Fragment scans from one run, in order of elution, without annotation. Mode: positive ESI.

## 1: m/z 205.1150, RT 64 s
intense (above 20% of base peak): [115.076, 117.080, 118.087, 132.100, 142.084, 143.091, 144.098, 146.079]
moderate (5-20%): [91.078, 116.081, 119.090, 130.085, 159.108, 170.077, 188.087]
faint (below 5%): [131.087, 140.071, 145.100, 147.083, 155.078, 160.094, 171.078]

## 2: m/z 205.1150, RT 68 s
intense (above 20% of base peak): [115.076, 117.080, 118.087, 142.085, 143.091, 144.098, 146.079]
moderate (5-20%): [91.078, 116.078, 119.090, 130.085, 132.100, 159.109, 170.077, 188.088]
faint (below 5%): [103.076, 131.089, 145.101, 147.080, 155.077, 160.095, 171.081]

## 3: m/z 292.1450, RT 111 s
intense (above 20% of base peak): [118.088, 144.099, 146.079, 170.077, 188.087]
moderate (5-20%): [130.083, 132.100, 136.096, 142.082, 147.080, 159.111, 189.088]
faint (below 5%): [115.072, 119.072, 143.094]

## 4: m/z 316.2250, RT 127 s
intense (above 20% of base peak): [102.113, 114.113, 159.129]
moderate (5-20%): [94.087, 103.117, 115.060, 120.102, 123.138, 128.127]
faint (below 5%): [129.125, 160.129, 184.184]

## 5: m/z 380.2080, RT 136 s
intense (above 20% of base peak): [272.146, 315.186, 375.187]
moderate (5-20%): [130.071, 183.142, 200.166, 213.102, 227.129, 255.122, 273.148, 316.188]
faint (below 5%): [112.106, 136.096, 141.121, 147.095, 155.099, 195.093, 212.120, 298.165, 358.162, 376.189, 377.183]

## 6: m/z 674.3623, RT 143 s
intense (above 20% of base peak): [244.143]
moderate (5-20%): [147.095, 233.141, 245.145, 261.137, 268.176, 504.248]
faint (below 5%): [130.070, 136.095, 143.137, 171.129, 227.116, 234.144, 246.146, 262.142, 407.198, 408.201, 505.251]

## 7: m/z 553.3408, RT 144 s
intense (above 20% of base peak): [211.159, 244.142]
moderate (5-20%): [147.095, 183.164, 212.160, 227.114, 245.145]
faint (below 5%): [130.071, 143.104, 155.100, 169.149, 171.095, 197.143, 226.132, 229.170, 231.120, 277.161, 292.214, 310.224, 343.204, 344.203, 407.271]

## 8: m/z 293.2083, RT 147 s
intense (above 20% of base peak): [102.114, 145.069, 202.123]
moderate (5-20%): [99.067, 123.138, 203.125, 228.137]
faint (below 5%): [101.048, 128.128, 146.073, 193.155, 226.130]

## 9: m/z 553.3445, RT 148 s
intense (above 20% of base peak): [211.158, 244.143]
moderate (5-20%): [147.095, 183.165, 227.116, 245.143]
faint (below 5%): [130.070, 148.097, 169.150, 184.167, 197.143, 212.160, 246.145, 282.227, 292.212, 310.221, 343.205, 407.270, 440.254]

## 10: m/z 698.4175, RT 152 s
intense (above 20% of base peak): [183.164, 211.158, 217.132, 312.201, 318.174, 528.302]
moderate (5-20%): [171.126, 199.123, 215.152, 218.135, 268.175, 294.191, 313.203, 319.177, 365.221, 383.235, 482.301, 529.304]
faint (below 5%): [212.159, 300.165, 381.255, 510.293]

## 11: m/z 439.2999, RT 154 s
intense (above 20% of base peak): [183.164, 211.157, 229.167, 326.214]
moderate (5-20%): [116.093, 136.095, 195.120, 212.118, 213.133, 230.166, 246.157, 327.219, 343.205]
faint (below 5%): [126.074, 127.101, 129.125, 169.143, 184.166, 223.122, 255.155, 280.175, 324.232]

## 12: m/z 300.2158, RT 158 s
intense (above 20% of base peak): [143.113, 145.068, 159.083, 202.123, 216.137, 227.151, 245.163]
moderate (5-20%): [99.069, 102.113, 115.062, 123.139, 126.073, 146.073, 169.116, 175.134, 203.129, 217.139, 228.145, 242.152, 246.160, 255.158, 272.182]

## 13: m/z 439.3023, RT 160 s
intense (above 20% of base peak): [183.165, 211.157, 229.168, 326.215]
moderate (5-20%): [184.166, 195.126, 223.121, 230.169, 327.220]
faint (below 5%): [98.085, 110.094, 116.091, 120.101, 126.076, 136.097, 212.158, 213.137, 324.234]

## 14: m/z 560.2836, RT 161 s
intense (above 20% of base peak): [245.126]
moderate (5-20%): [120.101, 129.122, 141.120, 155.099, 169.114, 217.142, 244.141, 246.130, 316.173, 392.187]
faint (below 5%): [143.105, 148.080, 171.093, 189.104, 226.138, 242.121, 263.144, 269.173, 279.140, 298.166, 317.174]

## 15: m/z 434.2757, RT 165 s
intense (above 20% of base peak): [129.123, 130.070, 147.095, 216.149, 244.142, 245.148, 256.178, 297.202, 315.211, 428.291]
moderate (5-20%): [110.094, 169.146, 202.123, 217.147, 227.120, 254.164, 263.150, 270.192, 313.198, 342.725, 353.226, 369.253]

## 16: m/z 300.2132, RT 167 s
intense (above 20% of base peak): [99.066, 102.114, 123.139, 145.068, 159.083, 202.122, 216.137]
moderate (5-20%): [115.063, 203.124, 217.140, 228.137]
faint (below 5%): [95.108, 101.045, 124.142, 128.128, 143.132, 160.089, 193.157, 242.151]

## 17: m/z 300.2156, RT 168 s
intense (above 20% of base peak): [102.114, 123.138, 145.070, 202.123, 216.137]
moderate (5-20%): [99.066, 103.116, 115.063, 159.084, 203.125, 228.136]
faint (below 5%): [101.045, 124.142, 128.127, 146.070, 160.083, 184.177, 193.149, 204.127, 217.142, 242.144, 284.196]

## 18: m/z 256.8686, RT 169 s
intense (above 20% of base peak): [102.114, 123.139, 145.068, 202.122]
moderate (5-20%): [99.066, 101.045, 110.095, 128.126, 203.125, 228.137]
faint (below 5%): [95.108, 103.115, 146.070, 235.133, 245.158]

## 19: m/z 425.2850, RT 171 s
intense (above 20% of base peak): [169.150, 183.165, 197.145, 211.158]
moderate (5-20%): [116.092, 170.154, 184.168, 198.144, 212.160, 215.153, 310.220, 312.201]
faint (below 5%): [129.122, 213.169, 216.154, 241.164, 282.225, 311.226]

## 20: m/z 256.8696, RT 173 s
intense (above 20% of base peak): [102.113, 145.070, 202.121]
moderate (5-20%): [99.067, 103.114, 110.099, 123.139, 128.126, 203.128, 228.132]
faint (below 5%): [93.093, 95.107, 101.044, 120.102, 124.138, 146.072, 184.182, 193.154, 235.130]

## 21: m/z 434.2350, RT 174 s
intense (above 20% of base peak): [110.094, 129.123, 176.135, 202.123, 207.161, 221.154, 223.169, 226.132, 251.163, 263.150, 355.167]
moderate (5-20%): [102.114, 118.089, 120.103, 173.143, 198.040, 235.134, 244.142, 284.191, 289.169, 318.182, 337.160]

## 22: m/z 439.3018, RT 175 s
intense (above 20% of base peak): [183.165, 211.157, 229.168, 326.215]
moderate (5-20%): [230.170, 327.218]
faint (below 5%): [98.084, 116.092, 126.076, 129.122, 184.168, 195.125, 212.161, 213.141, 231.167, 302.156, 311.178, 324.234, 328.221]

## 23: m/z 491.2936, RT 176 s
intense (above 20% of base peak): [136.095, 229.169]
moderate (5-20%): [230.170, 235.156, 245.140]
faint (below 5%): [120.102, 137.098, 183.164, 190.139, 217.145, 236.159, 246.144, 263.149]

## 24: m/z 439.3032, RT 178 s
intense (above 20% of base peak): [229.168, 326.215]
moderate (5-20%): [183.165, 211.158, 230.170, 327.218]
faint (below 5%): [98.082, 116.093, 126.075, 129.122, 184.166, 195.127, 212.160, 328.223]

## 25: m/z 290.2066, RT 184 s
intense (above 20% of base peak): [102.114, 145.068, 202.122]
moderate (5-20%): [99.066, 123.139, 128.126, 143.113, 203.127, 228.137, 245.158]
faint (below 5%): [101.045, 103.114, 146.071, 156.116, 227.154, 284.197]

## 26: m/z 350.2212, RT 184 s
intense (above 20% of base peak): [143.112, 145.068, 202.122, 216.136]
moderate (5-20%): [99.066, 102.114, 120.102, 123.138, 146.072, 159.083, 203.123, 227.149, 228.137, 245.160, 324.225]
faint (below 5%): [101.042, 115.063, 156.120, 217.138, 229.142, 242.150, 325.225]

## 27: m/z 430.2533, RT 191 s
intense (above 20% of base peak): [216.138]
moderate (5-20%): [115.061, 159.083, 217.142, 242.153]
faint (below 5%): [99.067, 102.114, 123.138, 176.109, 243.155, 298.211, 430.251]

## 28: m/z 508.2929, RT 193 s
intense (above 20% of base peak): [136.095, 229.169, 244.179, 337.232]
moderate (5-20%): [120.103, 147.130, 155.100, 183.164, 217.147, 226.168, 230.170, 233.143, 245.145, 249.173, 252.145, 261.137, 338.234, 365.227]
faint (below 5%): [127.109, 137.099, 231.175, 240.183]

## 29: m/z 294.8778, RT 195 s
intense (above 20% of base peak): [99.067, 145.068, 159.082, 202.123, 216.137, 245.162]
moderate (5-20%): [101.043, 102.113, 115.062, 123.137, 143.114, 162.095, 169.113, 203.124, 217.137, 227.153, 228.141, 242.148, 284.197, 285.194]

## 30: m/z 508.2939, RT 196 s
intense (above 20% of base peak): [136.095, 155.100, 183.165, 217.147, 229.167, 233.142, 244.178, 252.147, 261.138, 337.231, 365.225]
moderate (5-20%): [120.101, 129.123, 147.131, 218.148, 226.164, 240.182, 245.146, 304.702, 338.232, 366.229, 484.293]

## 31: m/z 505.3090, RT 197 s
intense (above 20% of base peak): [136.095, 155.101, 183.165, 217.148, 229.167, 233.142, 244.178, 252.146, 337.232, 365.225]
moderate (5-20%): [120.103, 130.106, 147.134, 226.167, 240.185, 245.145, 261.137, 268.178, 302.178, 304.705, 338.239, 484.299]

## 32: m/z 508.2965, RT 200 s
intense (above 20% of base peak): [136.095, 155.100, 183.165, 217.148, 233.143, 244.178, 252.146, 261.136, 337.231, 365.225]
moderate (5-20%): [120.102, 127.107, 129.123, 147.131, 218.150, 226.169, 240.184, 245.152, 304.702, 338.233, 399.210, 484.296]

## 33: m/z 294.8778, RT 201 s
intense (above 20% of base peak): [102.114, 145.067, 202.122, 216.137]
moderate (5-20%): [99.066, 101.043, 123.138, 126.076, 143.113, 159.080, 203.126, 217.140, 227.150, 228.139, 245.162, 285.192]
faint (below 5%): [115.065, 169.118]

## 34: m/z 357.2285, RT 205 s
intense (above 20% of base peak): [145.068, 159.083, 202.122, 216.137]
moderate (5-20%): [99.067, 102.113, 115.063, 123.138, 143.114, 197.144, 203.126, 217.141, 228.139, 242.150, 324.226]
faint (below 5%): [110.094, 156.122, 218.143, 227.149, 245.164, 250.170, 341.254]

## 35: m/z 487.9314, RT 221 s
intense (above 20% of base peak): [116.093, 120.101, 129.123, 136.095, 169.148, 217.147, 226.167, 227.116, 240.146, 245.139, 371.196, 389.206]
moderate (5-20%): [181.143, 197.141, 213.137, 229.123, 241.138, 258.157, 326.179, 360.199, 361.223, 376.178]

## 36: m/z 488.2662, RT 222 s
intense (above 20% of base peak): [116.092, 120.103, 129.123, 136.094, 169.149, 181.145, 213.138, 217.146, 226.168, 227.118, 240.147, 245.139, 258.156, 326.180, 389.203]
moderate (5-20%): [197.144, 241.136, 254.160, 274.164, 355.207, 361.225, 371.199]

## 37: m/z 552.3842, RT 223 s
intense (above 20% of base peak): [183.164, 211.158, 229.168]
moderate (5-20%): [212.160, 230.169, 324.237, 342.247]
faint (below 5%): [126.076, 184.166, 255.181, 278.232, 296.236, 306.229, 308.208, 325.242, 421.281, 439.295]

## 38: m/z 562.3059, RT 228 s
intense (above 20% of base peak): [120.102, 226.166, 263.150, 264.153]
moderate (5-20%): [129.121, 166.103, 169.149, 181.116, 197.143, 209.105, 217.146, 245.139, 261.138, 303.189, 326.180, 352.718, 355.216, 360.193, 373.229, 389.223, 536.290, 537.292]

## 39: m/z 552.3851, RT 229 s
intense (above 20% of base peak): [183.164, 211.158, 229.167]
moderate (5-20%): [212.159, 230.169, 324.235]
faint (below 5%): [126.074, 184.165, 231.170, 244.138, 255.179, 263.148, 296.237, 306.225, 308.202, 325.237, 342.243, 360.207, 421.284, 439.295]

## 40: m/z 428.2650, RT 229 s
intense (above 20% of base peak): [169.150, 171.132, 197.143, 199.125, 202.122, 263.150, 280.175, 284.694, 285.194, 296.206, 298.186, 397.249]
moderate (5-20%): [184.150, 198.146, 203.123, 245.161, 299.189, 360.196, 369.256, 379.242, 395.264, 398.252]

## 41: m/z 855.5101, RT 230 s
intense (above 20% of base peak): [263.150, 298.186, 360.198, 361.202, 397.249, 496.315]
moderate (5-20%): [197.144, 199.125, 296.206, 369.257, 395.269, 398.253, 468.319, 497.314]
faint (below 5%): [169.150, 264.152, 280.174, 299.188, 341.189, 379.239, 459.259, 478.301]

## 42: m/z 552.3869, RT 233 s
intense (above 20% of base peak): [183.165, 211.158, 229.168]
moderate (5-20%): [230.170, 324.236]
faint (below 5%): [184.167, 212.160, 231.173, 244.141, 255.183, 306.228, 308.204, 325.238, 342.245, 421.285, 422.290, 439.295, 552.380]

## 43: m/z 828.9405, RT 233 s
intense (above 20% of base peak): [244.143, 341.189, 434.207]
moderate (5-20%): [115.108, 209.106, 226.132, 245.143, 296.171, 323.180, 342.193, 395.235, 406.213, 435.210, 436.256, 526.270, 531.259, 673.337]
faint (below 5%): [198.137, 408.264, 488.250, 645.342, 674.343]

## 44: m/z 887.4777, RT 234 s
intense (above 20% of base peak): [155.099, 261.135, 337.231, 365.226, 480.285, 481.288, 887.468]
moderate (5-20%): [183.165, 211.158, 217.147, 233.143, 245.141, 252.145, 326.212, 338.232, 366.230, 390.185, 408.195, 484.293, 505.247, 627.350, 772.403]

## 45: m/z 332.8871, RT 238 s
intense (above 20% of base peak): [99.066, 143.113, 145.068, 159.082, 202.122, 216.137]
moderate (5-20%): [102.113, 115.060, 123.139, 126.080, 130.087, 156.117, 160.083, 203.124, 217.139, 227.153, 228.137, 245.163, 324.225]
faint (below 5%): [242.153, 246.160, 284.195]

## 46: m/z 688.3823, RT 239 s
intense (above 20% of base peak): [169.150, 338.141, 409.214, 437.207]
moderate (5-20%): [116.091, 155.100, 197.142, 223.171, 226.170, 229.170, 241.096, 245.137, 255.111, 263.149, 336.209, 339.144, 340.150, 410.224, 417.213, 438.213, 467.275, 573.315]

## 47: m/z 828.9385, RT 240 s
intense (above 20% of base peak): [244.142, 341.190]
moderate (5-20%): [115.109, 181.113, 198.138, 209.105, 226.133, 245.140, 263.150, 296.169, 323.182, 342.193, 395.236, 406.212, 434.208, 436.254, 488.249, 526.273, 531.257, 645.345, 673.339]
faint (below 5%): [278.161]

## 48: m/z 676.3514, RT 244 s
intense (above 20% of base peak): [226.168, 263.150]
moderate (5-20%): [120.101, 129.122, 181.114, 201.122, 209.106, 217.146, 245.141, 264.154, 326.179, 376.174, 389.226]
faint (below 5%): [166.103, 227.169, 229.115, 358.163, 361.227, 371.212, 377.176, 431.227, 633.336]

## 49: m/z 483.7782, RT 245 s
intense (above 20% of base peak): [169.150, 197.143, 263.150, 264.152, 296.206, 310.152, 360.198, 381.221, 393.256, 395.270, 409.214]
moderate (5-20%): [140.090, 170.155, 198.145, 266.125, 292.140, 294.192, 297.211, 361.198, 367.279, 394.254, 396.274]

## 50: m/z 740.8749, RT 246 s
intense (above 20% of base peak): [183.165, 211.159, 217.147, 233.111, 263.151, 441.309]
moderate (5-20%): [155.101, 185.107, 226.168, 231.182, 245.140, 264.155, 284.153, 302.162, 324.240, 389.224, 399.206, 484.296, 512.292, 597.371, 625.370, 714.386]

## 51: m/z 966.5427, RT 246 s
intense (above 20% of base peak): [263.150, 360.200, 361.202, 409.214, 508.278]
moderate (5-20%): [169.150, 310.150, 381.220, 480.284, 509.282]
faint (below 5%): [195.127, 197.145, 264.153, 268.214, 292.141, 296.208, 362.206, 382.220, 410.215, 459.263, 481.287, 607.345]

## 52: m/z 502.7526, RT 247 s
intense (above 20% of base peak): [120.102, 287.148, 309.162, 323.178, 349.671, 358.677, 371.682, 380.691, 384.200, 407.204, 407.704, 420.202, 429.214, 429.714, 474.204]
moderate (5-20%): [266.126, 302.158, 335.675, 351.206, 351.689, 430.211, 502.746]

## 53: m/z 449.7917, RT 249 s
intense (above 20% of base peak): [169.125, 197.118, 214.144, 413.234, 430.260, 431.263]
moderate (5-20%): [112.110, 120.103, 142.116, 155.100, 156.114, 157.126, 183.164, 186.151, 217.146, 231.184, 310.205, 311.191, 414.235, 432.267, 441.228, 442.238]

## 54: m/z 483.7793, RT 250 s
intense (above 20% of base peak): [140.089, 169.149, 197.144, 263.150, 264.149, 296.206, 310.152, 360.196, 381.219, 395.269, 409.212]
moderate (5-20%): [184.155, 198.147, 266.126, 292.139, 294.190, 297.211, 361.202, 365.256, 367.279, 393.259, 396.271]

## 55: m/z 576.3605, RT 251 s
intense (above 20% of base peak): [155.100, 183.165, 231.184, 313.700, 342.210, 342.713, 356.207, 390.736, 391.239, 404.733, 405.235, 410.257]
moderate (5-20%): [127.107, 211.158, 254.165, 327.699, 331.203, 391.740, 439.279, 447.274, 467.275, 564.323]

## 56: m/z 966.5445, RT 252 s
intense (above 20% of base peak): [263.151, 360.198, 361.202, 409.213, 508.276]
moderate (5-20%): [264.151, 381.219, 480.283, 509.276]
faint (below 5%): [169.147, 195.126, 197.143, 292.135, 296.206, 310.153, 362.204, 382.212, 410.213, 459.253, 510.286, 607.343, 608.352]

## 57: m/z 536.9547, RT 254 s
intense (above 20% of base peak): [129.121, 136.095, 169.149, 217.147, 226.168, 240.146, 263.151]
moderate (5-20%): [120.102, 195.126, 197.144, 209.108, 241.133, 245.139, 258.155, 264.157, 306.229, 326.179, 355.205, 371.197, 376.181, 389.204, 502.264]

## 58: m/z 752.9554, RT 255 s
intense (above 20% of base peak): [263.151, 360.198, 361.202]
moderate (5-20%): [264.152, 308.205]
faint (below 5%): [126.077, 169.151, 183.165, 195.128, 197.145, 211.158, 296.208, 362.205, 391.241, 409.247, 459.263, 537.302, 610.364, 620.343, 638.353, 733.428, 751.439]

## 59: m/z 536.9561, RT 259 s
intense (above 20% of base peak): [129.123, 169.151, 217.148, 226.170, 263.151]
moderate (5-20%): [120.103, 136.094, 197.142, 209.109, 213.140, 215.137, 240.150, 241.136, 245.142, 258.159, 261.130, 264.156, 326.178, 371.196, 376.178, 389.203, 511.268]

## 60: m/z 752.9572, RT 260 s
intense (above 20% of base peak): [263.150, 360.199, 361.202]
moderate (5-20%): [264.152]
faint (below 5%): [167.136, 169.149, 183.164, 195.127, 197.144, 211.158, 296.206, 308.207, 362.206, 391.239, 409.248, 424.754, 459.261, 537.308, 620.341, 638.351, 650.388, 751.440]

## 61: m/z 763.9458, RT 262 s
intense (above 20% of base peak): [263.150, 360.199, 361.202]
moderate (5-20%): [183.165, 211.157, 264.154, 308.206, 382.182, 707.396, 707.901, 708.398]
faint (below 5%): [126.077, 169.151, 184.167, 195.126, 197.143, 213.138, 362.207, 409.253, 478.261, 658.872, 708.900]

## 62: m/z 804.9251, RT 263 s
intense (above 20% of base peak): [263.150]
moderate (5-20%): [129.122, 166.102, 169.148, 197.144, 217.145, 226.168, 240.147, 245.138, 258.156, 264.155, 326.183, 360.198, 374.177, 389.199, 633.318]
faint (below 5%): [209.109, 215.134, 361.205, 371.186, 588.300, 714.378]

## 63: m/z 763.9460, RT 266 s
intense (above 20% of base peak): [263.148, 360.197, 361.203]
moderate (5-20%): [183.165, 211.156, 264.153, 382.180, 707.399, 707.899]
faint (below 5%): [126.076, 195.134, 197.139, 212.159, 308.206, 362.206, 409.244, 708.399]

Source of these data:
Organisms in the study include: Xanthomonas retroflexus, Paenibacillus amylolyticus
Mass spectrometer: microTOF LC
This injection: extract: pooled methanol, butanol and ethyl acetate; medium: 50% tryptic soy agar; time: 24 h
Dataset: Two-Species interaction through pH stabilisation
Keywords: Metabolomics, Bacteria
